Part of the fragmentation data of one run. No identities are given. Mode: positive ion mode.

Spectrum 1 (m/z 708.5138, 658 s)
439.197, 147
495.263, 821
496.266, 307
497.265, 33
551.326, 999
552.331, 380
553.333, 92
607.390, 934
608.395, 395
609.398, 66
639.490, 40
663.453, 791
664.457, 352
665.459, 107

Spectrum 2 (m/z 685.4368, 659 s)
685.437, 999

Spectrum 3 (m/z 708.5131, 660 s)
439.198, 131
440.201, 34
495.263, 772
496.267, 281
497.269, 48
551.327, 999
552.330, 382
553.335, 68
607.391, 963
608.394, 445
609.396, 83
663.455, 763
664.457, 373
665.462, 82

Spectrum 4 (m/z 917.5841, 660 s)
552.272, 239
565.245, 217
579.258, 479
580.264, 198
593.243, 127
607.257, 191
639.283, 801
640.288, 344
643.274, 274
685.431, 142
885.557, 270
886.558, 194
887.567, 114
917.586, 999

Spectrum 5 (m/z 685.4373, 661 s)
685.437, 999

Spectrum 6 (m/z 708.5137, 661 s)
439.199, 161
440.203, 46
495.262, 836
496.266, 282
497.270, 46
551.327, 999
552.330, 364
553.333, 70
607.390, 931
608.394, 398
609.398, 79
663.454, 700
664.458, 331
665.462, 79

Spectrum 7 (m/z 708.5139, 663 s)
439.199, 173
440.198, 30
495.263, 856
496.266, 260
497.272, 48
551.327, 999
552.330, 360
553.333, 51
607.392, 899
608.395, 356
609.396, 79
663.455, 648
664.459, 312
665.460, 62

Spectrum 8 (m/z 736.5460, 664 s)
74.062, 124
147.090, 61
357.197, 57
361.189, 55
597.484, 73
600.529, 107
601.535, 101
603.606, 77
667.424, 126
669.543, 999
670.550, 395
671.545, 110
733.532, 125
734.549, 182

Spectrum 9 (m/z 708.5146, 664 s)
439.202, 145
495.263, 843
496.266, 277
551.327, 981
552.328, 378
553.333, 64
607.392, 999
608.395, 553
609.396, 140
639.495, 133
640.501, 62
663.454, 927
664.460, 422
665.462, 101

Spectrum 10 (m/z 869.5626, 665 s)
591.260, 189
592.265, 72
867.657, 999
869.562, 337

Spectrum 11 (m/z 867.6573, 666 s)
95.053, 7
158.950, 8
339.186, 7
585.391, 11
591.260, 22
592.257, 8
592.302, 7
628.442, 7
667.427, 11
811.468, 11
853.685, 7
864.643, 12
865.650, 23
867.658, 999

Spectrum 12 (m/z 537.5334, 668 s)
281.283, 167
282.267, 999
283.270, 215
284.274, 22
299.293, 174
300.298, 45
537.534, 37

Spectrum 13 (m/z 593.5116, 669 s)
175.133, 15
177.067, 15
282.269, 14
309.317, 21
310.299, 227
311.303, 50
327.325, 48
337.263, 437
338.264, 88
356.378, 17
590.457, 19
590.508, 21
591.478, 37
593.511, 999

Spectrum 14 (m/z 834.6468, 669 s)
831.619, 5
834.647, 999

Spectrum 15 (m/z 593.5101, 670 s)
182.058, 26
210.090, 36
309.310, 40
310.296, 212
311.300, 30
327.325, 41
337.262, 567
338.265, 134
339.264, 22
356.375, 27
590.488, 34
591.391, 22
591.502, 28
593.511, 999

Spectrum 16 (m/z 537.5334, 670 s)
281.283, 113
282.266, 999
283.269, 181
284.273, 44
299.294, 151
300.301, 25
535.324, 24
537.535, 24

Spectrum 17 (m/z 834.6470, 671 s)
832.620, 5
834.647, 999

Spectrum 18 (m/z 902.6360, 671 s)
834.647, 999
835.649, 537
836.657, 123
837.652, 32
856.629, 24
899.675, 23

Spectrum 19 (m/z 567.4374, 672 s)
264.251, 82
267.254, 78
279.211, 55
310.298, 71
311.188, 183
311.226, 85
507.407, 108
508.418, 59
564.463, 184
564.608, 256
565.457, 447
565.516, 65
565.610, 86
567.435, 999

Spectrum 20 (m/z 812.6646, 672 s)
259.226, 144
276.255, 999
277.257, 132
294.264, 124
356.344, 260
452.402, 117
555.218, 97
583.247, 161
584.257, 70
614.590, 330
615.588, 166
632.601, 191
633.598, 75
794.658, 101

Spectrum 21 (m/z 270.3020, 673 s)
97.070, 19
100.081, 16
102.098, 20
186.202, 351
187.203, 44
226.235, 126
227.241, 17
230.120, 16
254.228, 17
256.258, 16
268.247, 25
270.301, 999

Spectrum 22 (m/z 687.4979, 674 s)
279.107, 999
280.111, 187
281.113, 21
685.439, 514
685.541, 33
687.498, 992

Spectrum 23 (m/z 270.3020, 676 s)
102.097, 30
114.103, 24
123.059, 17
184.188, 33
186.201, 359
187.202, 59
226.236, 98
227.239, 30
230.121, 23
254.229, 18
268.242, 24
270.302, 999

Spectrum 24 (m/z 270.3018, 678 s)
102.099, 49
156.149, 19
184.189, 24
186.201, 354
187.202, 28
226.213, 17
226.236, 105
227.235, 32
268.248, 42
270.301, 999

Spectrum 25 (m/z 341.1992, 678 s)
95.053, 81
96.023, 59
135.021, 56
185.111, 71
204.048, 54
298.257, 58
339.181, 325
341.198, 999

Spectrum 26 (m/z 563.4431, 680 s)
158.940, 39
264.255, 76
267.256, 18
279.178, 59
280.182, 20
307.187, 52
310.297, 20
560.126, 21
560.383, 25
560.521, 376
561.363, 68
561.390, 72
561.521, 79
563.442, 999

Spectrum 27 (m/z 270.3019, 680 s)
85.067, 26
97.069, 19
100.085, 16
102.097, 38
171.096, 15
184.184, 56
185.186, 25
186.201, 253
187.205, 60
226.236, 181
227.242, 20
230.123, 16
270.303, 999

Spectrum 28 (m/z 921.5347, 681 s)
593.197, 85
625.222, 999
626.225, 449
627.219, 407
628.225, 120
642.223, 106
643.233, 432
644.233, 225
645.229, 191
903.522, 111
904.524, 66
905.524, 57
919.690, 366
921.536, 125

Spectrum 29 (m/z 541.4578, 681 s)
109.036, 11
181.060, 13
223.057, 10
226.940, 13
256.248, 29
264.256, 26
282.266, 37
283.269, 32
284.278, 15
285.208, 12
300.316, 31
538.258, 14
539.483, 13
541.458, 999

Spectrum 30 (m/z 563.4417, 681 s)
237.092, 60
264.254, 67
279.186, 59
282.265, 131
307.192, 97
308.197, 49
310.300, 62
560.401, 47
560.518, 999
561.318, 61
561.356, 100
561.401, 107
561.522, 245
563.443, 649

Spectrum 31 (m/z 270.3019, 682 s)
100.082, 29
102.101, 30
149.105, 21
163.122, 23
184.184, 40
186.201, 437
226.234, 179
227.239, 26
268.252, 37
270.302, 999

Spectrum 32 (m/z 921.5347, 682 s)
593.193, 87
625.221, 999
626.223, 404
627.219, 428
628.220, 134
642.226, 67
643.231, 367
644.231, 173
645.231, 136
903.520, 100
904.526, 71
905.529, 79
919.690, 86
921.531, 70

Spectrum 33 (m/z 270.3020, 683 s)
97.069, 18
184.189, 25
186.202, 373
187.204, 33
226.236, 120
227.237, 37
268.247, 21
270.302, 999

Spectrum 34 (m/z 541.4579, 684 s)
193.060, 39
195.082, 37
235.119, 37
256.248, 58
264.256, 78
282.268, 102
283.270, 118
300.312, 152
311.280, 63
339.133, 47
403.204, 34
538.539, 35
539.286, 76
541.456, 999

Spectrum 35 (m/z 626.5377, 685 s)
84.996, 35
99.013, 279
191.163, 32
311.213, 114
370.284, 46
455.977, 39
541.001, 88
623.032, 429
623.386, 52
623.513, 51
624.034, 147
624.370, 47
624.519, 105
626.538, 999

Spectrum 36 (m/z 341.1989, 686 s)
107.054, 61
204.045, 61
209.060, 87
339.181, 106
341.198, 999

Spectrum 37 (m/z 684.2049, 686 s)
221.066, 200
225.025, 347
239.079, 495
284.997, 265
299.052, 347
341.006, 285
355.062, 812
356.065, 211
359.020, 999
360.020, 314
361.019, 225
429.084, 645
430.081, 189
431.085, 170

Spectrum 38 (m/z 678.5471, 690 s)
136.048, 42
331.249, 76
332.254, 31
358.300, 189
359.299, 36
360.313, 40
422.299, 338
423.307, 88
614.547, 255
615.551, 106
675.516, 87
675.587, 55
676.525, 74
678.547, 999

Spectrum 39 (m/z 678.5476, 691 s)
220.153, 37
331.252, 76
349.267, 25
358.301, 129
359.301, 46
422.299, 370
423.302, 149
424.307, 25
614.550, 222
615.549, 101
675.527, 87
675.583, 46
676.555, 49
678.548, 999

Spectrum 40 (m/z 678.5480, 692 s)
331.255, 98
358.297, 106
359.303, 64
422.302, 353
423.303, 103
424.301, 43
614.548, 269
615.548, 101
675.464, 39
675.518, 66
675.597, 41
676.531, 68
676.580, 40
678.547, 999

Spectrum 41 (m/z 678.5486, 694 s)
136.047, 42
343.216, 50
358.295, 102
359.302, 60
360.315, 49
422.303, 394
423.305, 132
424.291, 44
614.547, 455
615.553, 191
675.425, 49
675.534, 68
676.544, 72
678.549, 999

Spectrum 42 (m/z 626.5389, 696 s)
84.995, 62
99.014, 213
158.094, 44
226.936, 64
261.096, 41
311.214, 48
371.246, 85
559.017, 37
567.458, 52
623.029, 466
623.517, 57
624.037, 145
624.520, 109
626.538, 999

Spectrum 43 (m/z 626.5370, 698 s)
84.995, 81
99.013, 258
222.097, 52
311.210, 90
355.177, 57
371.244, 95
541.002, 57
559.020, 36
559.124, 38
623.033, 471
623.373, 46
624.036, 174
624.521, 100
626.536, 999

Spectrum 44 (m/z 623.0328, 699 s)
99.013, 225
290.911, 70
300.313, 69
393.960, 145
413.969, 182
455.985, 185
475.990, 252
477.984, 301
478.990, 76
540.004, 922
541.006, 152
558.016, 288
621.407, 106
623.033, 999

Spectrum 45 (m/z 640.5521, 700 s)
84.994, 205
95.055, 29
99.015, 111
112.047, 35
144.077, 58
177.146, 54
195.155, 80
223.082, 48
297.194, 108
298.195, 38
323.220, 41
637.538, 65
638.536, 451
640.551, 999

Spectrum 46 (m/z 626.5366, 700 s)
84.994, 102
99.013, 394
226.934, 48
257.236, 42
281.123, 41
307.142, 35
311.206, 47
371.247, 91
478.989, 35
541.006, 36
623.031, 430
624.037, 123
624.516, 82
626.537, 999

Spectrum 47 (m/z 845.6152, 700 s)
207.084, 19
235.074, 27
251.079, 18
279.074, 70
297.085, 86
298.093, 25
673.467, 21
674.455, 20
733.486, 23
785.599, 73
786.602, 62
842.639, 136
843.656, 100
845.615, 999

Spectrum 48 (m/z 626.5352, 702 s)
84.995, 71
99.013, 126
311.212, 42
355.060, 44
371.244, 47
476.989, 30
541.005, 112
559.018, 51
623.031, 342
623.379, 54
623.498, 33
624.038, 95
624.530, 64
626.537, 999

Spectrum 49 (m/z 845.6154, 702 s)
226.934, 39
235.080, 27
279.071, 65
280.074, 45
297.083, 79
674.468, 33
709.570, 44
733.492, 54
785.605, 71
786.598, 54
842.576, 38
842.644, 145
843.652, 125
845.615, 999

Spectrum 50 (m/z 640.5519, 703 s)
84.996, 136
99.012, 95
144.077, 80
177.143, 68
195.157, 78
203.159, 48
207.152, 51
295.175, 48
297.193, 154
323.212, 84
325.213, 47
637.541, 67
638.536, 628
640.551, 999

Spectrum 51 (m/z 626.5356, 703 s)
84.997, 77
99.013, 347
209.059, 38
223.075, 33
311.209, 85
371.248, 35
394.971, 38
541.018, 45
623.032, 346
623.383, 69
623.525, 42
624.037, 142
624.513, 116
626.538, 999

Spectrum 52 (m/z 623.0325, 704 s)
99.013, 89
289.932, 64
331.939, 68
393.963, 177
413.969, 75
415.966, 102
455.980, 111
475.992, 102
477.988, 210
540.003, 762
541.005, 67
558.016, 194
621.407, 66
623.030, 999

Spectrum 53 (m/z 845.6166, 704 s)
251.079, 45
279.072, 139
297.083, 57
298.085, 30
673.470, 48
674.471, 29
733.503, 45
734.486, 33
785.583, 87
786.590, 41
787.606, 33
842.658, 43
843.649, 44
845.619, 999

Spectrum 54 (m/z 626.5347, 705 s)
99.013, 272
239.223, 41
251.107, 34
271.251, 37
289.931, 38
311.208, 53
339.247, 37
355.060, 34
541.010, 43
623.032, 570
623.502, 34
624.036, 144
624.520, 99
626.534, 999

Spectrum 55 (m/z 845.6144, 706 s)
207.080, 43
226.936, 38
261.063, 45
279.077, 138
280.075, 27
297.085, 78
298.087, 28
673.482, 33
734.499, 38
785.593, 49
786.606, 33
842.645, 61
843.647, 123
845.615, 999

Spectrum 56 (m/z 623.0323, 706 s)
99.013, 84
331.946, 80
351.950, 83
393.962, 143
413.972, 141
415.964, 125
455.982, 96
475.992, 131
477.982, 264
540.003, 835
541.011, 70
558.015, 197
620.524, 72
623.030, 999

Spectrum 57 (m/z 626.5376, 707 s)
84.996, 132
99.012, 214
181.062, 35
235.113, 43
237.092, 40
239.220, 44
311.205, 74
373.203, 36
541.007, 46
559.021, 36
623.033, 377
623.369, 39
624.035, 165
626.535, 999

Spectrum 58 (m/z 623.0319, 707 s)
99.013, 105
269.927, 54
300.310, 60
331.944, 141
393.963, 173
413.976, 64
455.979, 162
457.979, 88
475.989, 162
477.984, 403
540.003, 933
541.006, 120
558.015, 250
623.031, 999

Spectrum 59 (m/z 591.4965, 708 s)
123.015, 27
309.151, 35
321.231, 28
335.245, 576
336.246, 112
363.279, 106
364.279, 33
588.548, 210
589.280, 38
589.323, 27
589.410, 32
589.453, 32
589.551, 53
591.496, 999

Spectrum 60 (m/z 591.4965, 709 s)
158.940, 26
291.147, 19
321.231, 18
326.980, 18
335.246, 583
336.246, 77
337.250, 28
363.282, 17
478.317, 21
588.551, 124
589.376, 27
589.429, 62
589.548, 60
591.496, 999

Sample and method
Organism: Sarcophyton trocheliophorum
MS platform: maXis
Preparation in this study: Dried coral extracted with dichloromethane-methanol (1:1); internal standard added; reverse-phase C18 LC, ESI positive, maXis QTOF.
Method: C18 reverse phase, ESI positive, maXis
Latitude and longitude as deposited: 7.31 N, 134.52 E
Extract: dichloromethane-methanol (1:1)
Material: soft coral tissue, dried
Title: Sarcophyton coral samples from Palau
